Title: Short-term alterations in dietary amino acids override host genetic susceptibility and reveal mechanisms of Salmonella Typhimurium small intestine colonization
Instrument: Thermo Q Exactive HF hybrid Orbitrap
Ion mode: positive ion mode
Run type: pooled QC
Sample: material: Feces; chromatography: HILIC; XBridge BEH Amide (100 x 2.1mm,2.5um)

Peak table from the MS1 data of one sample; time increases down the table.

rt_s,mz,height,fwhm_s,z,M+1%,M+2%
534,415.1934,1.2e6,6,1,19,-
534,259.1401,1.2e6,5,1,12,-
534,389.2394,8.9e5,5,-,-,-
534,347.1560,8.2e5,5,1,18,-
534,258.1084,6.2e5,10,-,-,-
535,556.2361,8.5e5,6,-,-,-
535,257.1244,4.9e5,5,-,-,-
535,383.2036,6.6e5,6,1,20,-
535,373.2444,5.8e5,5,-,-,-
535,444.2584,5.4e5,8,-,-,-
536,434.2245,1.5e6,6,-,-,-
536,457.2403,5.3e5,5,-,-,-
536,871.9463,5.1e5,5,2,84,-
536,317.2183,2.6e6,5,1,16,-
536,310.1759,1.5e6,11,-,-,-
536,418.2659,1.2e6,7,1,18,-
536,325.1128,1.2e6,6,1,15,-
536,127.0390,4.7e5,5,-,-,-
536,349.1903,4.6e5,5,-,-,-
536,189.1710,6.7e5,5,-,-,-
537,254.1328,7.5e5,7,-,-,-
537,343.1234,6.9e5,5,1,15,-
537,472.2877,6.4e5,9,1,25,-
537,505.1763,6.6e5,5,1,20,-
537,527.1583,2.0e6,7,1,20,6
537,406.1455,6.7e5,5,1,17,-
538,663.3110,1.6e6,5,2,70,-
538,72.0808,1.1e6,5,-,-,-
538,425.2393,6.1e5,7,1,26,-
538,309.1291,5.0e5,22,-,-,-
538,531.3137,2.3e6,5,-,-,-
538,305.1455,7.8e5,7,1,14,-
538,303.2026,1.7e6,5,1,15,-
538,89.1077,4.6e5,5,-,-,-
539,319.1247,6.0e5,7,-,-,-
539,417.2707,5.3e5,7,-,-,-
539,445.2768,5.2e5,6,-,-,-
539,531.2888,6.5e5,6,-,-,-
539,532.3174,5.7e5,6,1,17,-
540,161.1285,2.6e6,5,-,-,-
540,375.2349,2.4e6,5,1,17,-
540,364.1212,7.6e5,5,1,15,-
540,389.1665,4.3e5,6,-,-,-
540,144.1020,4.2e5,5,-,-,-
540,342.1394,3.5e6,5,1,13,-
540,476.2715,1.7e6,7,1,22,-
541,389.6899,8.4e5,6,-,-,-
541,778.3725,4.3e5,6,1,38,-
541,403.2550,6.6e5,8,-,-,-
542,410.7247,6.2e5,5,-,-,-
542,238.0921,2.1e6,29,1,10,-
542,601.3666,8.6e5,5,1,29,-
542,453.2089,7.8e5,6,2,40,-
542,232.0816,5.1e5,22,-,-,-
542,202.0710,4.6e5,25,-,-,-
543,361.2079,9.9e5,6,-,-,-
543,976.4478,4.7e5,5,1,51,-
543,262.1034,7.1e5,5,-,-,-
543,263.0874,3.5e6,6,1,10,-
543,670.8561,5.4e5,4,-,-,-
544,234.1085,1.6e6,4,1,9,-
544,193.0820,1.2e6,4,1,9,-
544,361.2443,7.3e5,5,1,23,-
544,401.1778,6.8e5,5,1,17,-
544,276.1554,5.4e5,4,-,-,-
544,356.1926,5.4e5,5,1,16,-
544,273.1749,1.1e6,10,-,-,-
544,491.2248,4.7e5,4,1,25,-
544,332.0950,7.4e5,8,1,13,-
544,190.0823,5.8e5,4,-,-,-
544,500.9244,5.7e5,5,3,80,-
544,492.1922,8.2e5,6,1,27,-
544,345.2245,5.1e5,4,-,-,-
545,156.0769,2.1e6,2,-,-,-
545,290.1040,4.5e5,4,-,-,-
545,376.2269,5.8e5,5,-,-,-
545,336.1399,5.0e5,6,1,18,-
545,750.8828,1.6e6,5,2,82,-
545,444.2815,1.3e6,9,-,-,-
545,900.1893,7.7e5,5,-,-,-
545,398.2033,6.7e5,5,-,-,-
545,720.7542,5.8e5,5,-,-,-
545,293.1059,5.1e5,12,-,-,-
546,333.1403,7.8e5,8,-,-,-
546,375.2237,3.4e6,5,-,-,-
546,440.2251,1.8e6,4,1,18,-
546,440.1762,1.1e6,13,-,-,-
546,188.1156,8.3e5,5,-,-,-
546,507.7845,8.3e5,4,2,62,-
546,720.5536,7.4e5,4,-,-,-
546,261.1193,3.1e6,4,1,10,-
546,900.6907,5.4e5,5,-,-,-
547,244.1292,9.7e5,4,1,12,-
547,720.3532,7.8e5,5,-,-,-
547,899.9386,4.9e5,3,-,-,-
547,527.1582,1.6e6,4,1,23,-
547,220.0928,1.3e6,4,1,10,-
547,900.4401,9.1e5,4,1,11,-
547,342.1770,6.7e5,4,-,-,-
547,388.2300,5.7e5,6,-,-,-
